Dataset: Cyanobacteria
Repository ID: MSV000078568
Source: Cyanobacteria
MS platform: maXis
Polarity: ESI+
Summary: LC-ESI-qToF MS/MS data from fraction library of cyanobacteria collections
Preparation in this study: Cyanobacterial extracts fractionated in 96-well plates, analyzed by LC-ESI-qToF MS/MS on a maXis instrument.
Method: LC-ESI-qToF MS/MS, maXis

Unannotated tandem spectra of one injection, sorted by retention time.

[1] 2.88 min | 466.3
135.1  11 | 159.1  10 | 209.1  17 | 213.2  15 | 309.2  12 | 319.2  12 | 337.3  20 | 338.3  19 | 355.3  10 | 387.9  10 | 412.3  100 | 413.3  38 | 430.3  51 | 431.3  13 | 448.3  18 | 448.5  8 | 449.3  14 | 466.3  15

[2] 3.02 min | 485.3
249.2  32 | 278.2  34 | 283.4  32 | 332.3  34 | 336.7  34 | 343.6  32 | 394.9  34 | 412.3  50 | 413.3  100 | 418.9  33 | 437.2  35 | 444.3  32 | 448.3  50 | 453.6  36 | 464.0  32 | 466.3  46 | 470.3  61 | 485.3  64

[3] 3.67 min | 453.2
216.9  3 | 221.9  4 | 256.1  3 | 259.0  4 | 259.9  4 | 292.9  4 | 296.9  3 | 328.9  3 | 329.8  4 | 359.5  3 | 363.4  3 | 388.6  3 | 408.9  4 | 413.3  3 | 425.3  4 | 453.2  100 | 453.2  3

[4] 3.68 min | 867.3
195.2  3 | 206.2  3 | 345.9  3 | 436.5  3 | 437.2  6 | 451.6  3 | 453.1  3 | 453.2  100 | 453.2  4 | 453.8  3 | 454.2  30 | 455.2  12 | 456.2  4 | 457.4  3 | 684.5  3 | 756.1  3 | 786.7  3 | 845.0  3

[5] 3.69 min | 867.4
244.4  2 | 305.5  2 | 314.4  2 | 412.5  2 | 437.2  3 | 453.0  2 | 453.2  100 | 454.2  20 | 455.2  11 | 455.2  3 | 456.2  5

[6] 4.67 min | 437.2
135.1  7 | 140.1  7 | 177.0  6 | 209.0  7 | 214.3  6 | 264.0  7 | 273.1  6 | 281.9  7 | 308.9  6 | 323.2  6 | 335.6  8 | 360.4  9 | 384.6  7 | 390.9  8 | 396.2  7 | 421.0  11 | 437.1  6 | 437.2  100

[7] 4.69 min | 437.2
93.7  8 | 140.0  8 | 153.1  7 | 192.9  7 | 272.0  8 | 292.0  8 | 292.9  8 | 306.8  7 | 328.9  7 | 336.2  8 | 377.1  7 | 384.6  9 | 391.2  8 | 397.4  7 | 421.0  10 | 425.2  7 | 435.3  12 | 437.2  100

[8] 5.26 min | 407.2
113.0  9 | 122.1  10 | 124.0  8 | 145.0  8 | 186.9  8 | 191.0  8 | 267.9  10 | 279.4  11 | 331.3  10 | 362.2  10 | 362.5  10 | 369.2  11 | 378.0  8 | 383.2  9 | 407.0  10 | 407.2  100 | 407.3  8 | 407.4  9

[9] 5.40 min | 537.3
130.0  10 | 140.1  13 | 227.0  8 | 266.9  8 | 300.2  10 | 369.9  8 | 376.0  9 | 386.9  10 | 401.0  8 | 439.1  12 | 443.1  8 | 456.1  9 | 471.9  8 | 474.0  10 | 478.4  10 | 486.5  11 | 498.5  9 | 537.3  100

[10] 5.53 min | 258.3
52.5  7 | 74.0  7 | 120.1  8 | 149.1  7 | 166.3  8 | 169.6  8 | 179.0  8 | 180.0  11 | 197.6  8 | 218.9  9 | 223.1  7 | 239.2  8 | 240.3  7 | 256.1  13 | 256.3  12 | 256.3  8 | 258.1  11 | 258.3  100

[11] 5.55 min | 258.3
63.8  5 | 133.1  5 | 134.4  5 | 140.1  5 | 148.0  5 | 162.8  6 | 163.0  5 | 180.0  8 | 200.9  5 | 210.0  6 | 216.0  7 | 217.1  5 | 219.1  5 | 240.3  5 | 240.9  5 | 249.1  5 | 256.3  11 | 258.3  100

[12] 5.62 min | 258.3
118.9  7 | 121.1  6 | 151.2  6 | 172.9  7 | 175.0  6 | 179.0  6 | 180.0  9 | 201.2  6 | 206.2  6 | 214.9  7 | 217.1  7 | 227.6  6 | 234.0  7 | 250.1  6 | 253.6  7 | 256.3  23 | 256.3  15 | 258.3  100
